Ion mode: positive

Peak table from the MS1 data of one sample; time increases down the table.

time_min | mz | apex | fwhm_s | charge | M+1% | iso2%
3.90 | 304.005 | 2.5e1 | 4 | - | - | -
3.91 | 169.049 | 3.5e1 | 2 | - | - | -
3.92 | 458.223 | 4.4e1 | 4 | - | - | -
3.92 | 896.149 | 1.8e1 | 2 | - | - | -
3.92 | 666.064 | 3.5e1 | 5 | - | - | -
3.93 | 1275.232 | 6.9e1 | 3 | - | - | -
3.93 | 209.154 | 5.2e1 | 3 | - | - | -
3.93 | 401.155 | 1.9e1 | 3 | - | - | -
3.94 | 447.092 | 2.6e1 | 3 | - | - | -
3.95 | 459.183 | 5.6e1 | 2 | - | - | -
3.95 | 130.967 | 4.2e1 | 19 | - | - | -
3.96 | 787.206 | 3.3e1 | 3 | - | - | -
3.96 | 263.140 | 1.6e1 | 8 | - | - | -
3.97 | 640.269 | 7.1e1 | 3 | 2 | 54 | -
3.97 | 758.212 | 4.9e1 | 4 | - | - | -
3.97 | 728.220 | 2.5e1 | 5 | - | - | -
3.99 | 175.148 | 3.3e1 | 4 | - | - | -
3.99 | 186.960 | 1.9e1 | 3 | - | - | -
4.00 | 337.058 | 4.4e1 | 5 | - | - | -
4.00 | 141.959 | 2.8e1 | 8 | - | - | -
4.01 | 128.951 | 3.4e1 | 6 | - | - | -
4.01 | 635.287 | 2.5e1 | 4 | - | - | -
4.01 | 394.192 | 2.4e1 | 4 | - | - | -
4.01 | 378.168 | 2.2e1 | 3 | - | - | -
4.01 | 409.192 | 2.2e1 | 4 | - | - | -
4.03 | 191.142 | 5.3e1 | 3 | - | - | -
4.03 | 442.132 | 4.9e1 | 3 | - | - | -
4.03 | 371.197 | 3.3e1 | 3 | - | - | -
4.03 | 263.140 | 2.9e1 | 3 | - | - | -
4.03 | 610.262 | 2.8e1 | 4 | - | - | -
4.03 | 583.170 | 2.1e1 | 4 | - | - | -
4.03 | 653.801 | 5.3e1 | 3 | 2 | 66 | -
4.03 | 352.169 | 3.3e1 | 2 | - | - | -
4.03 | 516.297 | 3.0e1 | 2 | - | - | -
4.03 | 155.069 | 2.7e1 | 2 | - | - | -
4.03 | 443.128 | 2.4e1 | 2 | - | - | -
4.04 | 272.114 | 4.7e1 | 3 | - | - | -
4.04 | 561.034 | 3.4e1 | 3 | - | - | -
4.04 | 127.076 | 2.3e1 | 3 | - | - | -
4.07 | 957.130 | 6.3e1 | 2 | 1 | 34 | -
4.07 | 956.123 | 4.8e1 | 3 | - | - | -
4.07 | 568.819 | 2.1e1 | 4 | - | - | -
4.08 | 701.105 | 3.6e1 | 3 | - | - | -
4.08 | 438.984 | 3.0e1 | 3 | - | - | -
4.09 | 361.054 | 5.6e1 | 4 | - | - | -
4.09 | 436.014 | 5.1e1 | 3 | - | - | -
4.09 | 431.254 | 2.9e1 | 3 | - | - | -
4.09 | 640.278 | 2.0e1 | 5 | - | - | -
4.09 | 735.047 | 1.9e1 | 4 | - | - | -
4.10 | 293.064 | 3.6e1 | 3 | - | - | -
4.10 | 610.265 | 3.5e1 | 6 | - | - | -
4.11 | 322.177 | 6.8e1 | 3 | - | - | -
4.14 | 375.123 | 5.0e1 | 2 | - | - | -
4.14 | 159.103 | 3.6e1 | 3 | - | - | -
4.14 | 691.304 | 3.1e1 | 2 | 3 | 84 | -
4.14 | 774.194 | 2.9e1 | 3 | - | - | -
4.15 | 603.103 | 3.8e1 | 4 | - | - | -
4.15 | 310.037 | 2.0e1 | 4 | - | - | -
4.15 | 331.552 | 1.7e1 | 3 | - | - | -
4.15 | 589.279 | 1.6e1 | 3 | - | - | -
4.16 | 619.071 | 6.0e1 | 4 | - | - | -
4.16 | 1184.224 | 5.0e1 | 3 | 1 | 76 | -
4.16 | 564.577 | 3.6e1 | 3 | - | - | -
4.16 | 1746.367 | 3.1e1 | 3 | 1 | 126 | -
4.16 | 584.115 | 1.8e1 | 3 | - | - | -
4.16 | 141.056 | 1.8e1 | 3 | - | - | -
4.17 | 664.065 | 4.6e1 | 5 | 1 | 62 | 18
4.17 | 591.607 | 3.0e1 | 3 | - | - | -
4.17 | 565.703 | 2.3e1 | 4 | - | - | -
4.18 | 303.143 | 4.2e1 | 4 | 1 | 22 | -
4.18 | 330.547 | 2.6e1 | 5 | - | - | -
4.19 | 181.049 | 5.3e1 | 2 | - | - | -
4.19 | 159.101 | 3.7e1 | 3 | - | - | -
4.20 | 141.961 | 2.6e1 | 10 | - | - | -
4.20 | 331.164 | 2.1e1 | 5 | - | - | -
4.21 | 757.213 | 3.4e1 | 5 | - | - | -
4.23 | 177.058 | 3.5e1 | 3 | - | - | -
4.23 | 635.230 | 3.4e1 | 4 | - | - | -
4.23 | 476.298 | 2.3e1 | 4 | - | - | -
4.23 | 459.282 | 1.9e1 | 4 | - | - | -
4.25 | 332.118 | 2.5e1 | 3 | - | - | -
4.26 | 168.065 | 2.5e1 | 3 | - | - | -
4.27 | 186.956 | 2.3e1 | 7 | - | - | -
4.28 | 633.121 | 4.5e1 | 2 | - | - | -
4.28 | 533.164 | 2.1e1 | 4 | - | - | -
4.28 | 237.074 | 1.7e1 | 4 | - | - | -
4.29 | 595.742 | 6.6e1 | 3 | - | - | -
4.29 | 1836.388 | 5.8e1 | 3 | - | - | -
4.29 | 1245.244 | 5.7e1 | 4 | - | - | -
4.29 | 1784.488 | 5.1e1 | 2 | 1 | 55 | -
4.29 | 1190.313 | 3.7e1 | 2 | - | - | -
4.29 | 449.101 | 2.8e1 | 4 | - | - | -
4.30 | 596.403 | 6.8e1 | 3 | - | - | -
4.30 | 1838.380 | 3.6e1 | 3 | - | - | -
4.30 | 1227.283 | 2.6e1 | 3 | - | - | -
4.30 | 1240.233 | 1.8e1 | 3 | - | - | -
4.30 | 636.235 | 5.5e1 | 3 | - | - | -
4.30 | 529.034 | 2.5e1 | 5 | - | - | -
4.30 | 563.203 | 2.4e1 | 3 | - | - | -
4.30 | 738.077 | 1.9e1 | 4 | - | - | -
